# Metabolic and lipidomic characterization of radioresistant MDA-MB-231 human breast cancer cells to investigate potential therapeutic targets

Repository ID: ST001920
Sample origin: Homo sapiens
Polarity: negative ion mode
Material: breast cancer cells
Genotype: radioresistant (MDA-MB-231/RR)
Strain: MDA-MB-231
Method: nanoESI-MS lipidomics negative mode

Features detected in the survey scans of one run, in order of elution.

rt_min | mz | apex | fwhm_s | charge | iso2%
0.43 | 888.5 | 3.7e3 | 6 | - | -
0.43 | 744.6 | 3.6e3 | 6 | - | -
0.43 | 533.1 | 2.9e3 | 7 | - | -
0.44 | 1059.1 | 2.8e3 | 2 | - | -
0.44 | 638.1 | 2.7e3 | 8 | - | -
0.44 | 540.3 | 2.7e3 | 1 | 1 | -
0.44 | 719.6 | 3.9e3 | 4 | - | -
0.44 | 632.8 | 3.7e3 | 3 | - | -
0.44 | 632.2 | 3.4e3 | 3 | - | -
0.44 | 596.4 | 5.2e3 | 6 | - | -
0.44 | 722.5 | 3.4e3 | 5 | - | -
0.44 | 762.3 | 3.3e3 | 8 | 1 | -
0.44 | 759.5 | 5.2e3 | 7 | - | -
0.44 | 790.4 | 4.9e3 | 7 | 1 | -
0.44 | 607.3 | 4.8e3 | 1 | - | -
0.44 | 758.2 | 4.4e3 | 4 | - | -
0.44 | 640.0 | 3.8e3 | 6 | - | -
0.44 | 589.5 | 3.4e3 | 5 | - | -
0.44 | 624.0 | 2.8e3 | 12 | - | -
0.44 | 616.3 | 5.2e3 | 3 | - | -
0.44 | 593.5 | 4.9e3 | 7 | - | -
0.44 | 596.4 | 4.6e3 | 1 | - | -
0.44 | 750.6 | 4.5e3 | 3 | - | -
0.44 | 579.2 | 4.0e3 | 3 | - | -
0.44 | 510.0 | 3.2e3 | 4 | - | -
0.44 | 1042.1 | 2.8e3 | 19 | - | -
0.44 | 749.4 | 2.7e3 | 2 | - | -
0.44 | 636.0 | 2.6e3 | 4 | - | -
0.45 | 761.2 | 4.8e3 | 1 | - | -
0.45 | 666.2 | 3.8e3 | 4 | - | -
0.45 | 864.5 | 3.6e3 | 5 | 1 | -
0.45 | 1037.3 | 3.1e3 | 2 | 1 | -
0.45 | 548.9 | 3.1e3 | 8 | - | -
0.45 | 512.0 | 3.0e3 | 6 | - | -
0.45 | 1042.6 | 2.8e3 | 4 | 1 | -
0.45 | 886.5 | 5.9e3 | 4 | - | -
0.45 | 596.1 | 5.1e3 | 5 | - | -
0.45 | 592.1 | 4.5e3 | 4 | - | -
0.45 | 511.1 | 4.4e3 | 8 | - | -
0.45 | 833.5 | 4.0e3 | 7 | - | -
0.45 | 616.9 | 3.6e3 | 8 | - | -
0.45 | 745.7 | 3.1e3 | 2 | - | -
0.45 | 1036.9 | 2.5e3 | 2 | - | -
0.45 | 775.6 | 3.5e3 | 5 | - | -
0.45 | 598.2 | 3.3e3 | 8 | - | -
0.45 | 533.2 | 2.9e3 | 3 | - | -
0.45 | 751.5 | 2.6e3 | 1 | - | -
0.45 | 578.1 | 6.7e3 | 15 | 1 | -
0.45 | 559.3 | 5.5e3 | 1 | - | -
0.45 | 538.4 | 5.1e3 | 8 | - | -
0.45 | 568.2 | 4.8e3 | 7 | - | -
0.45 | 550.1 | 4.4e3 | 6 | - | -
0.45 | 617.2 | 3.8e3 | 4 | - | -
0.45 | 1040.6 | 3.5e3 | 16 | - | -
0.46 | 612.2 | 6.3e3 | 28 | - | -
0.46 | 534.3 | 4.0e3 | 2 | - | -
0.46 | 540.1 | 3.1e3 | 7 | - | -
0.46 | 626.1 | 3.1e3 | 5 | - | -
0.46 | 637.0 | 3.0e3 | 9 | - | -
0.46 | 1038.7 | 2.8e3 | 6 | - | -
0.46 | 639.2 | 2.8e3 | 5 | - | -
0.46 | 624.2 | 2.5e3 | 9 | - | -
0.46 | 911.5 | 2.5e3 | 5 | - | -
0.46 | 818.4 | 6.3e3 | 5 | - | -
0.46 | 761.3 | 5.7e3 | 13 | - | -
0.46 | 592.5 | 3.5e3 | 2 | - | -
0.46 | 773.6 | 3.0e3 | 8 | - | -
0.46 | 811.7 | 2.5e3 | 4 | - | -
0.46 | 599.8 | 3.4e3 | 3 | - | -
0.46 | 596.9 | 3.2e3 | 6 | - | -
0.46 | 604.7 | 2.9e3 | 9 | - | -
0.46 | 510.4 | 2.5e3 | 6 | - | -
0.46 | 1066.3 | 3.4e3 | 3 | - | -
0.46 | 642.3 | 2.6e3 | 2 | - | -
0.46 | 550.1 | 5.1e3 | 8 | - | -
0.46 | 808.9 | 5.1e3 | 7 | - | -
0.46 | 508.9 | 5.0e3 | 5 | - | -
0.46 | 559.9 | 4.7e3 | 1 | - | -
0.46 | 549.1 | 3.3e3 | 9 | - | -
0.46 | 833.2 | 3.0e3 | 4 | - | -
0.46 | 556.3 | 3.0e3 | 10 | - | -
0.46 | 637.9 | 2.8e3 | 6 | - | -
0.46 | 1063.5 | 2.6e3 | 3 | - | -
0.47 | 595.4 | 4.8e3 | 2 | - | -
0.47 | 534.3 | 4.3e3 | 2 | - | -
0.47 | 533.4 | 2.8e3 | 2 | - | -
0.47 | 1089.4 | 2.7e3 | 4 | - | -
0.47 | 1061.6 | 2.7e3 | 1 | - | -
0.47 | 760.8 | 5.9e3 | 2 | 1 | -
0.47 | 557.0 | 5.8e3 | 8 | - | -
0.47 | 834.6 | 5.3e3 | 1 | 1 | -
0.47 | 575.8 | 3.8e3 | 4 | - | -
0.47 | 597.2 | 3.7e3 | 8 | - | -
0.47 | 1067.7 | 3.4e3 | 4 | - | -
0.47 | 774.5 | 3.4e3 | 4 | - | -
0.47 | 596.5 | 3.1e3 | 1 | - | -
0.47 | 1012.4 | 2.7e3 | 2 | - | -
0.47 | 630.6 | 4.2e3 | 9 | - | -
0.47 | 550.4 | 3.8e3 | 1 | - | -
0.47 | 1039.0 | 3.2e3 | 28 | - | -
0.47 | 716.5 | 3.0e3 | 6 | - | -
0.47 | 772.6 | 2.5e3 | 5 | - | -
0.47 | 819.4 | 4.1e3 | 6 | - | -
0.47 | 831.6 | 3.7e3 | 5 | - | -
0.47 | 1064.8 | 3.1e3 | 2 | - | -
0.47 | 804.6 | 2.9e3 | 2 | - | -
0.47 | 628.1 | 2.7e3 | 5 | - | -
0.47 | 838.4 | 2.6e3 | 9 | - | -
0.47 | 785.0 | 5.9e3 | 8 | - | -
0.47 | 633.4 | 3.4e3 | 4 | - | -
0.47 | 639.9 | 3.4e3 | 5 | - | -
0.47 | 693.5 | 3.0e3 | 9 | - | -
0.47 | 614.5 | 2.8e3 | 2 | - | -
0.48 | 818.3 | 5.4e3 | 6 | 1 | -
0.48 | 748.5 | 5.4e3 | 7 | - | -
0.48 | 600.0 | 3.8e3 | 9 | - | -
0.48 | 551.3 | 3.7e3 | 4 | - | -
0.48 | 606.1 | 3.5e3 | 5 | - | -
0.48 | 883.6 | 3.5e3 | 6 | - | -
0.48 | 722.5 | 3.1e3 | 4 | - | -
0.48 | 635.7 | 2.8e3 | 2 | - | -
0.48 | 572.6 | 2.5e3 | 3 | - | -
0.48 | 616.0 | 6.3e3 | 8 | - | -
0.48 | 560.3 | 4.3e3 | 4 | - | -
0.48 | 789.9 | 4.2e3 | 1 | - | -
0.48 | 618.0 | 3.7e3 | 9 | - | -
0.48 | 810.5 | 3.4e3 | 11 | - | -
0.48 | 1064.6 | 3.3e3 | 5 | - | -
0.48 | 634.1 | 3.3e3 | 1 | - | -
0.48 | 720.5 | 2.8e3 | 4 | - | -
0.48 | 1040.9 | 2.8e3 | 4 | 1 | -
0.48 | 565.7 | 5.9e3 | 2 | - | -
0.48 | 612.5 | 5.0e3 | 5 | - | -
0.48 | 539.3 | 4.8e3 | 1 | - | -
0.48 | 1040.6 | 3.9e3 | 9 | 1 | -
0.48 | 512.2 | 2.8e3 | 3 | - | -
0.48 | 1060.6 | 2.8e3 | 5 | - | -
0.48 | 1043.3 | 2.5e3 | 13 | - | -
0.49 | 587.9 | 6.0e3 | 11 | - | -
0.49 | 578.3 | 4.9e3 | 1 | - | -
0.49 | 1039.5 | 3.0e3 | 6 | - | -
0.49 | 834.8 | 2.8e3 | 1 | - | -
0.49 | 579.9 | 2.7e3 | 1 | - | -
0.49 | 554.8 | 2.5e3 | 4 | - | -
0.49 | 616.3 | 5.6e3 | 1 | - | -
0.49 | 806.1 | 4.2e3 | 19 | - | -
0.49 | 591.2 | 4.0e3 | 3 | - | -
0.49 | 888.6 | 3.5e3 | 4 | - | -
0.49 | 552.0 | 4.3e3 | 8 | 1 | -
0.49 | 750.6 | 4.3e3 | 3 | - | -
0.49 | 1068.6 | 3.3e3 | 7 | - | -
0.49 | 832.4 | 3.0e3 | 4 | - | -
0.49 | 722.5 | 2.7e3 | 5 | - | -
0.49 | 745.5 | 2.6e3 | 2 | - | -
0.49 | 568.1 | 4.7e3 | 9 | 1 | -
0.49 | 587.8 | 4.5e3 | 2 | - | -
0.49 | 833.6 | 4.3e3 | 4 | - | -
0.49 | 863.6 | 4.3e3 | 8 | - | -
0.49 | 810.1 | 4.0e3 | 15 | - | -
0.49 | 693.6 | 3.1e3 | 1 | - | -
0.49 | 1062.6 | 2.9e3 | 3 | - | -
0.49 | 804.6 | 2.8e3 | 7 | - | -
0.49 | 592.6 | 2.6e3 | 1 | - | -
0.49 | 1087.2 | 2.5e3 | 4 | - | -
0.49 | 590.0 | 5.7e3 | 4 | - | -
0.49 | 568.3 | 4.8e3 | 6 | 1 | -
0.49 | 613.3 | 4.5e3 | 6 | - | -
0.49 | 805.8 | 4.1e3 | 17 | - | -
0.49 | 805.5 | 3.9e3 | 4 | - | -
0.49 | 632.8 | 3.6e3 | 2 | - | -
0.49 | 1065.6 | 3.5e3 | 9 | - | -
0.49 | 579.1 | 3.5e3 | 1 | - | -
0.49 | 888.5 | 3.4e3 | 6 | - | -
0.49 | 540.1 | 3.4e3 | 10 | - | -
0.49 | 832.0 | 3.1e3 | 8 | - | -
0.49 | 1090.6 | 3.1e3 | 2 | - | -
0.49 | 1038.3 | 3.1e3 | 4 | - | -
0.49 | 1059.3 | 2.8e3 | 4 | - | -
0.50 | 560.5 | 5.2e3 | 5 | - | -
0.50 | 809.6 | 4.7e3 | 7 | - | -
0.50 | 775.6 | 3.7e3 | 4 | - | -
0.50 | 613.5 | 3.6e3 | 3 | - | -
0.50 | 533.0 | 3.5e3 | 3 | - | -
0.50 | 721.5 | 3.4e3 | 4 | - | -
0.50 | 744.6 | 3.0e3 | 9 | - | -
0.50 | 1086.6 | 2.7e3 | 4 | - | -
0.50 | 1061.8 | 2.7e3 | 10 | - | -
0.50 | 835.3 | 3.7e3 | 5 | - | -
0.50 | 559.4 | 5.6e3 | 3 | - | -
0.50 | 617.0 | 3.8e3 | 6 | - | -
0.50 | 1042.4 | 3.0e3 | 2 | - | -
0.50 | 588.0 | 5.4e3 | 8 | - | -
0.50 | 550.9 | 4.0e3 | 2 | - | -
0.50 | 634.9 | 3.0e3 | 13 | - | -
0.50 | 641.2 | 2.8e3 | 12 | - | -
0.50 | 844.4 | 2.7e3 | 8 | 1 | -
0.50 | 630.9 | 5.4e3 | 4 | - | -
0.50 | 567.1 | 4.8e3 | 8 | - | -
0.50 | 592.3 | 4.0e3 | 2 | - | -
0.50 | 614.3 | 3.8e3 | 3 | - | -
0.50 | 1063.3 | 2.8e3 | 4 | - | -
0.50 | 599.1 | 2.7e3 | 11 | - | -
0.50 | 655.1 | 2.6e3 | 8 | - | -
0.50 | 1088.5 | 2.6e3 | 5 | - | -
0.51 | 759.7 | 6.2e3 | 9 | - | -
0.51 | 784.0 | 5.0e3 | 16 | - | -
0.51 | 766.6 | 3.5e3 | 3 | - | -
0.51 | 762.3 | 3.2e3 | 5 | 1 | -
0.51 | 1069.5 | 3.1e3 | 5 | - | -
0.51 | 607.0 | 6.6e3 | 7 | - | -
0.51 | 718.6 | 5.7e3 | 5 | - | -
0.51 | 581.4 | 3.3e3 | 11 | - | -
0.51 | 751.5 | 2.8e3 | 4 | - | -
0.51 | 750.7 | 2.7e3 | 1 | - | -
0.51 | 610.0 | 6.5e3 | 4 | - | -
0.51 | 537.8 | 5.8e3 | 5 | - | -
0.51 | 612.0 | 5.5e3 | 1 | - | -
0.51 | 511.0 | 5.4e3 | 6 | - | -
0.51 | 596.2 | 5.0e3 | 6 | - | -
0.51 | 576.1 | 4.2e3 | 11 | - | -
0.51 | 631.9 | 4.0e3 | 10 | - | -
0.51 | 666.2 | 3.3e3 | 10 | - | -
0.51 | 550.7 | 3.0e3 | 5 | - | -
0.51 | 1041.5 | 3.0e3 | 7 | - | -
0.51 | 615.1 | 2.9e3 | 6 | - | -
0.51 | 831.6 | 2.9e3 | 3 | - | -
0.51 | 523.3 | 2.7e3 | 1 | - | -
0.51 | 598.9 | 2.6e3 | 6 | - | -
0.51 | 792.6 | 2.5e3 | 3 | - | -
0.51 | 556.9 | 5.4e3 | 5 | - | -
0.51 | 590.0 | 4.7e3 | 6 | - | -
0.51 | 805.5 | 4.0e3 | 9 | - | -
0.51 | 552.2 | 3.8e3 | 1 | - | -
0.51 | 721.6 | 3.1e3 | 3 | - | -
0.51 | 744.7 | 2.6e3 | 2 | - | -
0.51 | 621.2 | 2.5e3 | 4 | - | -
0.51 | 619.1 | 2.5e3 | 1 | - | -
0.52 | 559.9 | 5.8e3 | 8 | - | -
0.52 | 863.6 | 5.5e3 | 6 | 1 | -
0.52 | 588.7 | 4.6e3 | 5 | - | -
0.52 | 806.5 | 4.5e3 | 8 | - | -
0.52 | 1069.0 | 3.9e3 | 2 | - | -
0.52 | 861.6 | 3.5e3 | 9 | - | -
0.52 | 1014.5 | 3.0e3 | 4 | 1 | -
0.52 | 618.1 | 2.9e3 | 10 | - | -
0.52 | 742.6 | 2.8e3 | 2 | - | -
0.52 | 1037.4 | 2.7e3 | 7 | - | -
0.52 | 830.7 | 2.7e3 | 6 | - | -
0.52 | 886.7 | 4.3e3 | 2 | - | -
0.52 | 633.1 | 4.3e3 | 8 | - | -
0.52 | 626.0 | 2.9e3 | 8 | - | -
0.52 | 820.4 | 2.7e3 | 6 | - | -
0.52 | 549.3 | 2.7e3 | 4 | - | -
0.52 | 648.2 | 2.6e3 | 3 | - | -
0.52 | 633.7 | 2.6e3 | 2 | - | -
0.52 | 595.1 | 5.4e3 | 3 | - | -
0.52 | 614.1 | 5.0e3 | 10 | - | -
0.52 | 612.8 | 4.9e3 | 8 | - | -
0.52 | 642.1 | 3.3e3 | 4 | - | -
0.52 | 1062.9 | 2.6e3 | 9 | - | -
0.52 | 639.4 | 2.5e3 | 5 | - | -
0.52 | 835.6 | 3.9e3 | 11 | - | -
0.52 | 749.5 | 3.4e3 | 7 | - | -
0.52 | 601.1 | 3.1e3 | 1 | - | -
0.52 | 1061.5 | 2.7e3 | 6 | - | -
0.52 | 560.3 | 5.1e3 | 10 | - | -
0.52 | 596.6 | 4.1e3 | 2 | - | -
0.52 | 581.7 | 4.0e3 | 3 | - | -
0.52 | 557.9 | 3.9e3 | 6 | - | -
0.52 | 597.6 | 3.8e3 | 27 | - | -
0.52 | 776.6 | 3.6e3 | 3 | - | -
0.52 | 833.9 | 3.2e3 | 6 | - | -
0.52 | 746.5 | 3.0e3 | 9 | - | -
0.52 | 888.7 | 3.0e3 | 2 | 1 | -
0.52 | 1086.1 | 2.7e3 | 6 | - | -
0.53 | 550.1 | 4.2e3 | 8 | - | -
0.53 | 591.2 | 3.3e3 | 8 | - | -
0.53 | 1042.5 | 2.9e3 | 5 | - | -
0.53 | 805.1 | 2.7e3 | 2 | - | -
0.53 | 580.2 | 5.2e3 | 7 | - | -
0.53 | 1066.2 | 4.3e3 | 2 | - | -
0.53 | 866.5 | 2.6e3 | 2 | - | -
0.53 | 539.0 | 6.3e3 | 9 | - | -
0.53 | 607.8 | 4.8e3 | 2 | - | -
0.53 | 581.0 | 3.9e3 | 14 | - | -
0.53 | 1064.7 | 3.6e3 | 5 | - | -
0.53 | 577.2 | 3.4e3 | 7 | - | -
0.53 | 595.2 | 6.3e3 | 5 | - | -
0.53 | 1069.4 | 2.7e3 | 7 | - | -
0.53 | 614.6 | 2.7e3 | 1 | - | -
0.53 | 640.9 | 2.6e3 | 4 | - | -
0.53 | 565.7 | 6.0e3 | 2 | - | -
0.53 | 773.5 | 2.8e3 | 8 | - | -
0.53 | 844.5 | 2.7e3 | 6 | - | -
0.54 | 611.9 | 6.3e3 | 12 | - | -
0.54 | 616.0 | 6.1e3 | 5 | 1 | -
0.54 | 540.3 | 3.0e3 | 3 | - | -
0.54 | 1050.3 | 2.9e3 | 1 | - | -
0.54 | 764.5 | 2.7e3 | 11 | - | -
0.54 | 577.8 | 5.7e3 | 4 | - | -
0.54 | 558.2 | 5.2e3 | 6 | - | -
0.54 | 642.1 | 2.6e3 | 3 | - | -
0.54 | 719.5 | 4.3e3 | 4 | 1 | -
0.54 | 1065.5 | 3.7e3 | 5 | 1 | -
0.54 | 510.6 | 3.7e3 | 3 | - | -
0.54 | 589.0 | 3.6e3 | 9 | - | -
0.54 | 721.5 | 3.5e3 | 2 | - | -
0.54 | 745.6 | 2.9e3 | 3 | - | -
0.54 | 758.0 | 5.4e3 | 9 | - | -
0.54 | 511.1 | 4.3e3 | 6 | - | -
0.54 | 789.9 | 3.5e3 | 6 | - | -
0.54 | 1062.4 | 2.7e3 | 9 | - | -
0.54 | 883.6 | 2.6e3 | 6 | - | -
0.54 | 557.2 | 5.0e3 | 6 | - | -
0.54 | 588.0 | 4.9e3 | 12 | - | -
0.54 | 784.5 | 4.3e3 | 9 | - | -
0.54 | 567.2 | 4.1e3 | 4 | - | -
0.54 | 819.5 | 3.9e3 | 5 | - | -
0.54 | 597.4 | 3.5e3 | 7 | - | -
0.54 | 861.7 | 3.2e3 | 3 | - | -
0.54 | 577.3 | 3.2e3 | 4 | - | -
0.55 | 613.0 | 5.2e3 | 7 | - | -
0.55 | 632.6 | 5.0e3 | 8 | - | -
0.55 | 887.3 | 3.2e3 | 1 | - | -
0.55 | 630.5 | 3.1e3 | 3 | - | -
0.55 | 1042.1 | 2.9e3 | 7 | - | -
0.55 | 792.4 | 2.9e3 | 5 | - | -
0.55 | 1069.7 | 2.7e3 | 4 | - | -
0.55 | 553.1 | 2.6e3 | 6 | - | -
0.55 | 809.2 | 4.8e3 | 15 | - | -
0.55 | 784.3 | 4.6e3 | 6 | - | -
0.55 | 757.8 | 4.1e3 | 6 | - | -
0.55 | 589.1 | 3.9e3 | 4 | - | -
0.55 | 533.1 | 3.7e3 | 5 | - | -
0.55 | 864.6 | 3.1e3 | 3 | - | -
0.55 | 766.8 | 2.7e3 | 1 | - | -
0.55 | 549.2 | 3.3e3 | 3 | - | -
0.55 | 790.3 | 5.6e3 | 5 | - | -
0.55 | 592.1 | 4.9e3 | 7 | - | -
0.55 | 534.5 | 4.9e3 | 3 | - | -
0.55 | 614.0 | 4.5e3 | 7 | - | -
0.55 | 578.9 | 3.7e3 | 4 | - | -
0.55 | 1062.8 | 3.3e3 | 2 | - | -
0.55 | 811.2 | 2.9e3 | 14 | - | -
0.55 | 617.2 | 2.8e3 | 5 | - | -
0.55 | 1036.5 | 2.6e3 | 9 | - | -
0.55 | 637.1 | 2.6e3 | 5 | - | -
0.56 | 612.7 | 6.5e3 | 12 | - | -
0.56 | 833.5 | 3.3e3 | 7 | - | -
0.56 | 749.7 | 3.6e3 | 1 | - | -
0.56 | 835.6 | 4.8e3 | 8 | - | -
0.56 | 508.9 | 4.3e3 | 1 | - | -
0.56 | 630.9 | 4.3e3 | 10 | - | -
0.56 | 576.1 | 4.2e3 | 8 | - | -
0.56 | 576.4 | 4.0e3 | 3 | - | -
0.56 | 593.3 | 3.8e3 | 4 | - | -
0.56 | 579.1 | 3.1e3 | 3 | - | -
0.56 | 622.9 | 2.5e3 | 4 | - | -
0.56 | 565.8 | 6.2e3 | 3 | - | -
0.56 | 590.1 | 5.8e3 | 3 | - | -
0.56 | 594.8 | 5.0e3 | 2 | - | -
0.56 | 774.5 | 3.7e3 | 9 | - | -
0.56 | 834.4 | 3.7e3 | 14 | - | -
0.56 | 830.7 | 2.5e3 | 9 | - | -
0.56 | 748.6 | 6.4e3 | 8 | - | -
0.56 | 759.2 | 4.6e3 | 4 | - | -
0.56 | 1066.5 | 4.1e3 | 8 | - | -
0.56 | 716.6 | 2.9e3 | 12 | - | -
0.56 | 637.9 | 2.7e3 | 12 | - | -
0.56 | 643.0 | 2.6e3 | 8 | - | -
0.57 | 887.6 | 6.0e3 | 4 | - | -
0.57 | 747.7 | 5.2e3 | 1 | - | -
0.57 | 719.6 | 3.8e3 | 3 | - | -
0.57 | 591.1 | 3.7e3 | 17 | - | -
0.57 | 766.6 | 3.3e3 | 6 | 1 | -
0.57 | 1063.4 | 3.3e3 | 7 | - | -
0.57 | 721.7 | 3.1e3 | 2 | - | -
0.57 | 597.1 | 3.0e3 | 9 | - | -
0.57 | 1086.2 | 2.8e3 | 2 | - | -
0.57 | 832.8 | 2.7e3 | 4 | - | -
0.57 | 865.4 | 2.5e3 | 4 | - | -
0.57 | 764.9 | 2.5e3 | 2 | - | -
0.57 | 632.9 | 4.1e3 | 5 | - | -
0.57 | 748.6 | 6.0e3 | 5 | - | -
0.57 | 588.1 | 4.4e3 | 2 | - | -
0.57 | 836.6 | 4.3e3 | 3 | - | -
0.57 | 618.0 | 3.0e3 | 5 | 1 | -
0.57 | 604.8 | 3.0e3 | 11 | - | -
0.57 | 809.5 | 3.5e3 | 4 | 1 | -
0.57 | 508.5 | 3.3e3 | 6 | - | -
0.57 | 1037.5 | 3.0e3 | 19 | - | -
0.57 | 845.5 | 3.0e3 | 3 | - | -
0.58 | 790.5 | 4.1e3 | 3 | - | -
0.58 | 836.4 | 4.0e3 | 6 | - | -
0.58 | 784.3 | 3.9e3 | 7 | - | -
0.58 | 775.6 | 3.8e3 | 9 | - | -
0.58 | 600.0 | 3.4e3 | 8 | - | -
0.58 | 1037.8 | 2.9e3 | 9 | - | -
0.58 | 846.6 | 2.9e3 | 2 | - | -
0.58 | 804.8 | 2.9e3 | 10 | - | -
